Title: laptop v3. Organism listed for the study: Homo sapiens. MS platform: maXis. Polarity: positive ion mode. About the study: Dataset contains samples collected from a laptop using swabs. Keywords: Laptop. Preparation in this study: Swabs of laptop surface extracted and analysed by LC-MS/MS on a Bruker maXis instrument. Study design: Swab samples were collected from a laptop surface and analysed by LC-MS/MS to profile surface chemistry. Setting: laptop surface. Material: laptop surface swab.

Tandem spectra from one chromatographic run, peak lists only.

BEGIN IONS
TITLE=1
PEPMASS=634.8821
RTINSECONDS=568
48.9057 111
53.0277 91
90.9848 108
126.9830 101
158.9639 554
226.9512 999
227.9548 106
254.0251 120
265.9587 96
286.8933 96
338.1038 118
391.2053 108
439.0269 101
498.8981 130
501.8340 94
522.3395 118
589.4637 128
589.7390 101
END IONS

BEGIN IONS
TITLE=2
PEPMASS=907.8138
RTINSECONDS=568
158.9639 221
197.9703 163
226.9511 999
265.9647 224
362.9244 467
430.9146 706
431.9339 200
498.9032 216
566.8891 393
567.8934 214
634.8830 535
702.8699 322
724.8372 190
826.5749 150
838.8168 171
872.6215 419
873.1119 372
905.7043 214
END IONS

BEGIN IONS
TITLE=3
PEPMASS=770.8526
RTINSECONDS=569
90.9782 67
158.9633 297
213.0570 73
222.9095 68
223.7505 69
226.9512 999
352.8918 65
362.9274 261
363.2434 65
430.9109 76
437.1996 80
510.3651 67
515.3504 85
602.9426 71
744.1686 68
745.8458 71
767.9975 78
768.0599 68
END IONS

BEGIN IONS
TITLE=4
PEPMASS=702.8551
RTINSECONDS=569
90.9772 189
129.9786 77
135.1760 103
158.9630 571
197.7745 82
217.0931 89
226.9516 999
227.9514 121
230.9288 77
236.9889 81
264.8346 103
294.9461 81
301.2074 96
312.2402 81
362.9248 240
363.2131 93
516.3757 98
573.4102 91
END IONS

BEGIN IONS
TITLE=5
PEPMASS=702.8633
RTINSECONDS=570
129.9854 64
158.9649 534
184.9760 60
221.1760 60
226.9527 999
228.9562 67
252.8822 64
265.9580 70
289.9090 63
291.1495 73
295.9439 61
362.9222 204
365.1978 63
498.9113 97
525.3981 61
553.8748 66
570.3618 70
628.9203 63
END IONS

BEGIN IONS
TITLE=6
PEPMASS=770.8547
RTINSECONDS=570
68.0949 84
89.9596 111
129.9893 151
158.9642 751
198.1326 81
200.9549 86
216.9349 95
218.9194 79
226.9522 999
261.0007 94
265.9661 125
268.9571 81
294.9384 222
362.9261 415
372.7801 84
430.9105 184
667.4442 84
744.5444 105
END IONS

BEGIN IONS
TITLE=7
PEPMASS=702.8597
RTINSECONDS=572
90.9771 66
129.9867 76
133.9277 73
147.0336 66
158.9626 375
159.9554 74
218.9189 73
220.2125 78
226.9505 999
227.9478 111
230.9883 76
294.9336 106
321.8882 66
360.9117 62
362.9300 150
363.9326 69
430.9066 98
431.2647 76
END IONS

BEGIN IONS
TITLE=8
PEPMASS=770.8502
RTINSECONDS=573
85.8651 59
90.9794 49
158.9632 422
226.9503 999
227.9494 70
228.9510 51
265.1284 51
294.0605 49
294.9373 108
300.9305 50
362.9237 177
363.9266 78
368.1097 50
389.3577 58
430.9142 149
498.8910 61
566.8796 61
736.4615 48
END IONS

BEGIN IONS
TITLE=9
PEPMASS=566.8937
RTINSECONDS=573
90.9712 124
90.9845 82
90.9978 112
140.1191 89
156.9490 94
158.9639 672
191.0586 87
226.9515 999
227.0309 89
227.9492 208
230.9365 115
259.0055 82
282.2765 138
298.9914 84
310.3061 96
312.3165 129
333.2789 94
421.4346 91
END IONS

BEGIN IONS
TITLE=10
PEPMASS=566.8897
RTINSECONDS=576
90.9774 123
95.0041 55
120.0377 54
122.9066 73
144.9796 55
158.9635 524
159.9684 110
204.8706 55
226.7860 51
226.9516 999
227.9486 54
294.9362 105
305.1861 55
335.1997 56
429.2859 67
430.8985 52
434.9036 62
441.2968 67
END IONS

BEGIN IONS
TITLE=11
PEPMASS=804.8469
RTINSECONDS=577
158.9650 240
226.9523 999
227.9585 83
248.3146 47
292.8623 57
294.9408 89
362.9266 357
363.9220 62
364.9204 51
430.9177 475
431.9214 54
498.9029 277
499.8847 73
566.8836 163
634.8782 227
635.8793 70
702.8649 84
770.8528 160
END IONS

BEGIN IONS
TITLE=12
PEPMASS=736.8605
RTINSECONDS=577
144.0997 45
158.9632 128
159.9664 75
200.1869 37
226.9525 999
227.9514 58
272.2612 39
294.9379 127
362.9270 350
364.9319 70
411.6872 45
430.9150 320
431.9194 61
498.9039 216
566.8878 191
634.8749 164
703.8716 48
735.3203 45
END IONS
